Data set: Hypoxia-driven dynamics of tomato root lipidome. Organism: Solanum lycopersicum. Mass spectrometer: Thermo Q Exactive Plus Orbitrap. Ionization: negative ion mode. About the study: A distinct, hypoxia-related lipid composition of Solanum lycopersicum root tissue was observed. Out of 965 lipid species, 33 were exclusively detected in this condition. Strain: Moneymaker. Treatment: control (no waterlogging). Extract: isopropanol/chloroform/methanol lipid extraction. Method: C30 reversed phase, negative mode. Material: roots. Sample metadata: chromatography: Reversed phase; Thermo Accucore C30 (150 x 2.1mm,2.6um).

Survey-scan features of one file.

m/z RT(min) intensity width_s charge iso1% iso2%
415.224 23.86 2.0e5 29 - - -
118.925 23.86 1.8e5 24 - - -
145.930 23.86 1.5e5 26 - - -
112.979 23.86 8.2e4 12 - - -
124.990 23.86 6.0e4 26 - - -
234.929 23.86 5.5e4 21 - - -
156.980 23.89 5.1e5 26 - - -
133.922 23.89 3.2e5 26 1 14 -
112.980 23.89 2.7e5 15 - - -
216.879 23.89 2.7e5 23 - - -
142.928 23.89 2.6e5 23 - - -
112.945 23.89 2.3e5 15 - - -
130.928 23.89 1.4e5 24 - - -
160.917 23.89 1.3e5 23 - - -
131.914 23.89 1.2e5 24 - - -
136.890 23.89 1.2e5 21 - - -
127.039 23.89 1.2e5 13 - - -
164.894 23.89 1.0e5 23 - - -
912.670 23.89 1.0e5 10 1 69 -
228.994 23.89 7.5e4 337 - - -
101.923 23.89 6.9e4 24 - - -
128.927 23.89 6.3e4 24 - - -
158.909 23.89 5.7e4 23 - - -
792.633 23.92 5.3e5 8 1 48 -
838.624 23.92 2.5e5 8 1 50 27
189.920 23.92 2.3e5 24 - - -
186.887 23.92 1.0e5 19 - - -
118.935 23.92 8.8e4 24 - - -
158.968 23.92 7.1e4 24 - - -
144.959 23.92 5.4e4 24 - - -
219.878 23.94 3.0e5 23 - - -
160.973 23.94 2.8e5 24 - - -
187.888 23.94 1.4e5 23 - - -
353.212 23.94 1.3e5 31 1 26 -
210.916 23.94 8.3e4 23 - - -
214.909 23.94 5.5e4 21 - - -
135.894 23.94 5.4e4 19 - - -
113.925 23.97 4.4e5 19 - - -
160.892 23.97 1.9e5 23 - - -
221.878 23.97 1.8e5 23 - - -
159.893 23.97 1.7e5 23 - - -
407.169 23.97 1.1e5 26 - - -
583.136 23.97 8.9e4 21 - - -
552.202 23.97 8.7e4 24 - - -
233.930 23.97 7.6e4 26 - - -
224.880 24.00 2.0e5 23 - - -
112.946 24.00 2.0e5 13 - - -
218.877 24.00 1.7e5 23 - - -
184.889 24.00 1.4e5 23 - - -
180.972 24.00 1.3e5 23 - - -
160.978 24.00 1.1e5 24 - - -
251.885 24.00 1.0e5 19 - - -
117.924 24.00 9.6e4 23 - - -
102.930 24.00 8.6e4 21 - - -
322.798 24.00 8.2e4 18 - - -
192.890 24.00 8.0e4 23 - - -
644.180 24.00 7.6e4 21 - - -
170.832 24.00 7.2e4 18 - - -
241.856 24.00 6.6e4 18 - - -
334.855 24.00 6.6e4 21 - - -
173.868 24.00 6.4e4 19 - - -
294.950 24.00 6.2e4 21 - - -
677.551 24.00 6.1e4 10 1 58 -
330.857 24.00 5.8e4 13 - - -
115.923 24.00 5.7e4 24 - - -
196.854 24.00 5.6e4 18 - - -
284.867 24.00 5.5e4 23 - - -
160.934 24.00 5.4e4 23 - - -
222.878 24.02 4.6e5 23 - - -
134.893 24.02 3.6e5 23 - - -
248.960 24.02 3.3e5 19 - - -
220.877 24.02 3.0e5 23 - - -
112.980 24.02 2.8e5 23 - - -
162.892 24.02 2.6e5 23 - - -
258.901 24.02 2.2e5 19 - - -
342.855 24.02 1.8e5 24 - - -
341.857 24.02 1.6e5 24 - - -
200.858 24.02 1.6e5 16 - - -
188.887 24.02 1.4e5 23 - - -
598.191 24.02 1.2e5 24 - - -
161.893 24.02 1.0e5 23 - - -
189.888 24.02 9.4e4 21 - - -
158.892 24.02 8.5e4 19 - - -
319.873 24.02 8.0e4 16 - - -
115.915 24.02 7.4e4 13 - - -
236.930 24.02 7.4e4 23 - - -
271.016 24.02 7.3e4 21 - - -
206.883 24.02 7.0e4 24 - - -
160.990 24.02 6.9e4 21 - - -
209.849 24.02 6.9e4 18 - - -
288.865 24.02 6.6e4 23 - - -
333.856 24.02 6.4e4 18 - - -
343.853 24.02 6.3e4 23 - - -
112.995 24.02 6.3e4 15 - - -
115.880 24.02 5.9e4 11 - - -
259.901 24.02 5.7e4 18 - - -
314.766 24.02 5.6e4 11 - - -
287.866 24.02 5.5e4 26 - - -
115.960 24.02 5.5e4 16 - - -
112.991 24.02 5.4e4 27 - - -
206.850 24.02 5.3e4 21 - - -
118.923 24.05 3.6e5 19 - - -
213.910 24.05 1.6e5 21 - - -
156.894 24.05 1.5e5 24 - - -
332.827 24.05 1.0e5 19 - - -
336.856 24.05 9.7e4 19 - - -
134.921 24.05 9.6e4 24 - - -
212.849 24.05 9.5e4 19 - - -
183.897 24.05 8.4e4 24 - - -
290.866 24.05 7.9e4 23 - - -
157.900 24.05 7.4e4 21 - - -
197.962 24.05 6.8e4 21 - - -
115.924 24.05 5.8e4 10 - - -
190.888 24.08 2.1e5 23 - - -
329.902 24.08 8.5e4 21 - - -
237.080 24.08 7.0e4 200 - - -
210.848 24.08 6.7e4 23 - - -
173.925 24.08 6.1e4 27 - - -
118.931 24.08 6.0e4 23 - - -
113.023 24.10 3.4e5 8 - - -
754.657 24.10 2.2e5 8 1 51 -
822.644 24.10 1.0e5 13 1 54 -
299.919 24.10 8.3e4 23 - - -
239.060 24.10 7.4e4 8 - - -
165.040 24.10 5.4e4 7 - - -
928.701 24.13 2.4e5 10 1 66 17
113.024 24.13 2.3e5 13 - - -
176.912 24.13 7.0e4 26 - - -
112.998 24.20 9.0e4 37 - - -
847.658 24.23 1.0e5 9 - - -
983.732 24.27 1.7e5 8 1 60 23
845.651 24.28 5.5e5 8 1 60 -
840.648 24.28 2.4e5 9 1 53 15
112.946 24.28 1.1e5 3 - - -
127.039 24.28 1.0e5 5 - - -
112.998 24.29 7.5e4 4 - - -
991.745 24.32 1.3e5 8 1 75 25
726.662 24.34 3.3e5 7 1 39 -
112.944 24.34 1.7e5 8 - - -
112.998 24.34 7.3e4 5 - - -
156.980 24.37 3.5e5 26 - - -
112.980 24.37 2.3e5 16 - - -
189.920 24.37 1.6e5 25 - - -
145.930 24.37 1.6e5 25 - - -
794.649 24.37 9.7e4 6 1 43 -
128.927 24.37 6.9e4 22 - - -
117.935 24.40 5.0e5 25 - - -
113.023 24.40 3.2e5 15 - - -
113.925 24.40 3.0e5 25 - - -
852.648 24.40 2.7e5 10 1 61 17
118.926 24.40 1.2e5 25 - - -
136.890 24.40 9.9e4 24 - - -
299.919 24.40 7.6e4 24 - - -
192.890 24.40 6.7e4 23 - - -
134.921 24.40 6.6e4 25 - - -
170.832 24.40 6.4e4 10 - - -
117.927 24.42 4.6e5 25 1 8 -
145.922 24.42 3.9e5 24 - - -
222.878 24.42 3.8e5 24 - - -
220.877 24.42 2.9e5 22 - - -
219.878 24.42 2.3e5 24 - - -
216.879 24.42 2.1e5 24 - - -
117.918 24.42 1.9e5 25 - - -
236.083 24.42 1.9e5 439 1 13 -
118.923 24.42 1.8e5 22 - - -
142.928 24.42 1.6e5 25 - - -
221.878 24.42 1.6e5 24 - - -
224.880 24.42 1.5e5 22 - - -
218.877 24.42 1.4e5 24 - - -
248.960 24.42 1.3e5 8 - - -
159.893 24.42 1.2e5 24 - - -
188.887 24.42 1.2e5 21 - - -
187.888 24.42 1.1e5 24 - - -
130.928 24.42 9.7e4 25 - - -
911.684 24.42 9.3e4 6 - - -
161.893 24.42 8.8e4 25 - - -
160.917 24.42 8.7e4 24 - - -
186.887 24.42 7.8e4 22 - - -
236.930 24.42 7.5e4 25 - - -
189.888 24.42 6.8e4 22 - - -
200.858 24.42 5.8e4 25 - - -
206.883 24.42 5.7e4 26 - - -
147.920 24.45 2.3e5 202 - - -
162.892 24.45 1.9e5 24 - - -
190.888 24.45 1.7e5 22 - - -
916.702 24.45 1.5e5 8 1 46 -
160.892 24.45 1.4e5 24 - - -
738.662 24.45 1.4e5 8 - - -
156.894 24.45 1.3e5 24 - - -
184.889 24.45 1.1e5 24 - - -
258.901 24.45 1.1e5 22 - - -
164.894 24.45 8.6e4 24 - - -
158.892 24.45 8.2e4 13 - - -
213.910 24.45 7.4e4 25 - - -
336.856 24.45 6.7e4 10 - - -
644.181 24.45 5.7e4 23 - - -
117.924 24.45 5.5e4 25 - - -
134.893 24.51 3.3e5 22 - - -
127.039 24.51 1.3e5 29 - - -
212.849 24.51 1.2e5 19 - - -
